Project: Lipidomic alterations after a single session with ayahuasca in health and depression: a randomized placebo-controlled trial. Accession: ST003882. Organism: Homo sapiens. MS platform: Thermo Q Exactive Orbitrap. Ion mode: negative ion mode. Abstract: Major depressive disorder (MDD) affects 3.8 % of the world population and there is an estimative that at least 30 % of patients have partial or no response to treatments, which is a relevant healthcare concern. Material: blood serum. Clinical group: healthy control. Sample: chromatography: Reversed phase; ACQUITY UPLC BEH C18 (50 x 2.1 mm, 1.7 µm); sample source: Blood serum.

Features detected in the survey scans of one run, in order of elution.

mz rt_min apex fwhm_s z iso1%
418.9688 13.37 2.6e5 15 - -
256.9459 13.37 2.3e5 8 - -
650.9514 13.38 3.7e5 13 - -
866.5908 13.38 3.4e5 24 1 64
510.9180 13.38 3.3e5 12 - -
509.0053 13.38 2.8e5 12 - -
205.9619 13.38 2.8e5 14 - -
541.0028 13.38 2.7e5 12 - -
301.0021 13.38 2.5e5 25 - -
352.9779 13.38 2.3e5 9 - -
183.1025 13.38 1.9e5 4 - -
541.9733 13.39 3.7e5 19 - -
462.9689 13.39 3.6e5 7 - -
592.9199 13.39 2.5e5 5 - -
286.0032 13.39 2.5e5 50 - -
560.9878 13.39 2.5e5 12 - -
260.9461 13.39 2.3e5 9 - -
168.0303 13.39 2.0e5 7 - -
197.0821 13.39 1.7e5 5 - -
188.9718 13.40 3.3e5 10 - -
383.0142 13.40 2.8e5 20 - -
580.9698 13.40 2.8e5 9 - -
498.9656 13.40 2.7e5 9 - -
183.0330 13.40 2.5e5 13 - -
510.9671 13.40 2.4e5 5 - -
836.9392 13.40 2.0e5 7 - -
475.2549 13.40 1.7e5 7 - -
459.2607 13.40 1.5e5 5 - -
434.9479 13.42 3.7e5 14 - -
558.9875 13.42 3.7e5 13 - -
336.9666 13.42 2.6e5 21 - -
270.9749 13.42 2.4e5 4 - -
516.9514 13.42 2.2e5 9 - -
255.9488 13.42 2.1e5 10 - -
309.0318 13.43 4.1e5 29 - -
428.9150 13.43 4.0e5 12 - -
416.9737 13.43 3.9e5 17 - -
590.9393 13.43 3.9e5 9 - -
351.0160 13.43 3.2e5 12 - -
264.1604 13.43 2.5e5 9 - -
584.9916 13.43 2.1e5 13 - -
819.5946 13.43 2.1e5 14 - -
367.9965 13.43 1.8e5 9 - -
459.0004 13.44 4.0e5 15 - -
832.9118 13.44 3.1e5 10 - -
610.9948 13.44 3.1e5 9 - -
361.9897 13.44 3.0e5 9 - -
519.0312 13.44 3.0e5 21 - -
748.9189 13.44 2.8e5 7 - -
425.0401 13.44 2.8e5 13 - -
492.9600 13.44 2.8e5 9 - -
285.9941 13.44 2.7e5 9 - -
814.9435 13.44 2.6e5 10 - -
764.9747 13.44 2.3e5 7 - -
500.9389 13.44 2.3e5 9 - -
682.9716 13.45 3.9e5 10 - -
738.9597 13.45 3.8e5 7 - -
433.0189 13.45 2.3e5 10 - -
778.5859 13.45 2.3e5 6 - -
220.0106 13.45 2.2e5 18 - -
682.0129 13.45 1.8e5 11 - -
785.0073 13.45 1.8e5 12 - -
552.9702 13.46 3.7e5 9 - -
732.9434 13.46 2.7e5 6 - -
188.0105 13.46 2.3e5 10 - -
763.0134 13.46 2.3e5 7 - -
535.9565 13.46 2.1e5 6 - -
352.9180 13.46 1.7e5 10 - -
122.0610 13.46 1.6e5 6 - -
518.9662 13.48 4.1e5 8 - -
830.9215 13.48 3.5e5 9 - -
536.9741 13.48 3.2e5 12 - -
345.0345 13.48 3.1e5 18 - -
157.0355 13.48 2.3e5 23 - -
617.9588 13.48 2.2e5 9 - -
630.9582 13.49 2.8e5 7 - -
361.9797 13.49 2.1e5 18 - -
353.1373 13.49 1.7e5 9 - -
618.9776 13.50 3.0e5 11 - -
898.5784 13.50 3.0e5 22 - -
276.9313 13.50 2.9e5 9 - -
502.9885 13.50 2.8e5 7 - -
503.0240 13.50 2.6e5 4 - -
675.9954 13.50 2.3e5 12 - -
333.1555 13.50 1.6e5 14 - -
712.9618 13.50 1.6e5 12 - -
354.0138 13.50 1.1e5 10 - -
756.9958 13.51 3.9e5 12 - -
344.0384 13.51 3.5e5 13 - -
542.9916 13.51 2.7e5 18 - -
470.2797 13.51 2.4e5 10 - -
194.9279 13.51 1.6e5 9 - -
305.1605 13.51 1.4e5 15 - -
510.3285 13.51 1.4e5 4 - -
415.1974 13.51 1.3e5 21 - -
234.9757 13.52 2.8e5 21 - -
508.2397 13.52 2.2e5 8 - -
201.0351 13.52 2.1e5 15 - -
449.0977 13.52 1.8e5 12 - -
125.8996 13.52 1.6e5 7 - -
840.5751 13.52 1.6e5 8 - -
409.1633 13.54 3.5e5 8 - -
552.2662 13.54 3.1e5 4 - -
494.2243 13.54 2.9e5 5 - -
594.3130 13.54 2.9e5 4 - -
407.1845 13.54 2.6e5 7 - -
492.2453 13.54 2.5e5 7 - -
489.2708 13.54 2.4e5 7 - -
451.2106 13.54 2.4e5 15 - -
433.2445 13.54 2.1e5 6 - -
367.1526 13.54 2.1e5 9 - -
855.9793 13.54 1.7e5 4 - -
389.2182 13.54 1.4e5 4 - -
511.2319 13.54 1.3e5 5 - -
610.3076 13.54 1.2e5 6 - -
365.2651 13.54 1.2e5 10 - -
838.9988 13.55 1.8e5 6 - -
317.1966 13.55 1.5e5 12 - -
298.1563 13.55 1.2e5 10 - -
467.3127 13.56 3.7e5 12 - -
189.9795 13.56 3.2e5 20 - -
431.2285 13.56 2.6e5 12 - -
421.0511 13.56 2.3e5 9 - -
297.2799 13.56 1.1e5 4 - -
473.2755 13.57 2.5e5 11 - -
403.1968 13.57 2.4e5 10 - -
375.2025 13.57 2.3e5 12 - -
423.1794 13.57 2.2e5 6 - -
616.9849 13.57 2.0e5 10 - -
127.9965 13.57 2.0e5 15 - -
285.2072 13.57 1.7e5 10 - -
436.1825 13.57 1.7e5 10 - -
301.1653 13.57 1.6e5 4 - -
543.2836 13.57 1.3e5 8 - -
475.2554 13.57 1.3e5 3 - -
522.2554 13.57 1.2e5 7 - -
698.9907 13.57 1.2e5 7 - -
146.0247 13.57 1.1e5 9 - -
219.9990 13.59 3.1e5 14 - -
899.5827 13.59 1.8e5 18 - -
204.9932 13.59 1.5e5 12 - -
375.1661 13.59 1.5e5 11 - -
243.1601 13.59 1.3e5 7 - -
534.9861 13.60 1.9e5 4 - -
365.1370 13.60 1.9e5 10 - -
136.8630 13.61 3.8e5 15 - -
125.9000 13.61 2.9e5 4 - -
215.1289 13.61 2.1e5 9 - -
217.0492 13.61 1.5e5 12 - -
399.2023 13.61 1.5e5 4 - -
779.9931 13.61 1.3e5 3 - -
387.1663 13.61 1.1e5 12 - -
221.9993 13.62 3.6e5 23 - -
503.2862 13.62 2.1e5 10 - -
763.0127 13.62 1.4e5 6 - -
401.1811 13.62 1.1e5 4 - -
141.0239 13.64 3.0e5 11 - -
167.0713 13.64 1.3e5 18 - -
118.0411 13.64 1.2e5 17 - -
111.0451 13.64 8.1e4 5 - -
113.0608 13.65 1.2e5 9 - -
141.0111 13.66 2.9e5 12 - -
359.2078 13.66 1.9e5 9 - -
299.1861 13.66 1.3e5 5 - -
975.5666 13.66 1.2e5 3 - -
359.0838 13.66 1.1e5 11 - -
367.0291 13.66 1.0e5 6 - -
427.1737 13.66 8.5e4 6 - -
171.0200 13.67 2.2e5 23 - -
459.2600 13.67 1.5e5 9 - -
467.2046 13.67 1.2e5 3 - -
144.1110 13.67 1.1e5 6 - -
125.9001 13.68 3.4e5 13 - -
140.9730 13.68 1.8e5 4 - -
448.9965 13.68 1.7e5 10 - -
127.8972 13.68 1.5e5 15 - -
361.2229 13.68 1.5e5 10 - -
100.9335 13.68 8.5e4 16 - -
200.9502 13.68 8.4e4 4 - -
636.9748 13.70 1.4e5 7 - -
197.0203 13.70 1.3e5 14 - -
301.1292 13.70 9.1e4 7 - -
224.0233 13.70 8.6e4 4 - -
179.0711 13.70 6.4e4 7 - -
141.0225 13.71 3.3e5 16 - -
173.0818 13.71 2.7e5 7 - -
247.0135 13.71 2.2e5 8 - -
103.0401 13.71 6.9e4 9 - -
217.0855 13.72 2.4e5 7 - -
403.2341 13.72 9.1e4 7 - -
209.0303 13.72 7.5e4 12 - -
347.1709 13.72 6.3e4 9 - -
171.0274 13.73 2.1e5 8 - -
434.9326 13.73 1.2e5 4 - -
425.0536 13.73 1.0e5 8 - -
301.1657 13.73 8.8e4 16 - -
209.0042 13.73 8.6e4 7 - -
149.0606 13.73 7.9e4 14 - -
213.0153 13.73 7.8e4 9 - -
325.2384 13.73 7.3e4 13 - -
214.9878 13.75 1.2e5 3 - -
141.0117 13.76 2.3e5 10 - -
174.0019 13.76 2.0e5 6 - -
197.9630 13.76 1.8e5 15 - -
516.9228 13.76 1.0e5 5 - -
298.1564 13.76 7.3e4 7 - -
352.9173 13.77 3.1e5 4 - -
358.9344 13.77 3.0e5 6 - -
117.0193 13.77 2.8e5 6 - -
434.9201 13.77 2.1e5 6 - -
178.9505 13.77 1.7e5 5 - -
282.9481 13.77 1.7e5 5 - -
440.9374 13.77 1.5e5 3 - -
260.9536 13.77 9.9e4 4 - -
592.9091 13.77 7.0e4 4 - -
330.9469 13.77 6.1e4 7 - -
221.8002 13.78 1.6e5 17 - -
230.0278 13.78 9.8e4 7 - -
325.3110 13.78 6.5e4 8 - -
336.8597 13.78 6.3e4 5 - -
178.9631 13.79 2.8e5 7 - -
140.9730 13.79 1.1e5 6 - -
216.9094 13.79 1.0e5 4 - -
297.2800 13.79 7.7e4 4 - -
854.5219 13.81 1.0e5 4 - -
212.8347 13.81 9.1e4 8 - -
214.8328 13.81 8.3e4 9 - -
187.0612 13.81 7.4e4 4 - -
452.0721 13.81 7.1e4 7 - -
339.3266 13.82 7.1e4 7 - -
197.0819 13.82 6.8e4 5 - -
305.1607 13.82 6.2e4 7 - -
148.9701 13.83 1.9e5 11 - -
431.0296 13.83 9.2e4 7 - -
412.8955 13.83 9.1e4 7 - -
323.0210 13.83 6.6e4 8 - -
251.9811 13.84 7.2e4 11 - -
283.2280 13.84 6.8e4 5 - -
257.1760 13.87 8.5e4 16 - -
259.0820 13.87 7.8e4 5 - -
341.2331 13.87 6.4e4 6 - -
359.2078 13.87 6.2e4 8 - -
363.0426 13.88 6.4e4 7 - -
248.0799 13.91 6.8e4 8 - -
125.9000 13.92 1.4e5 4 - -
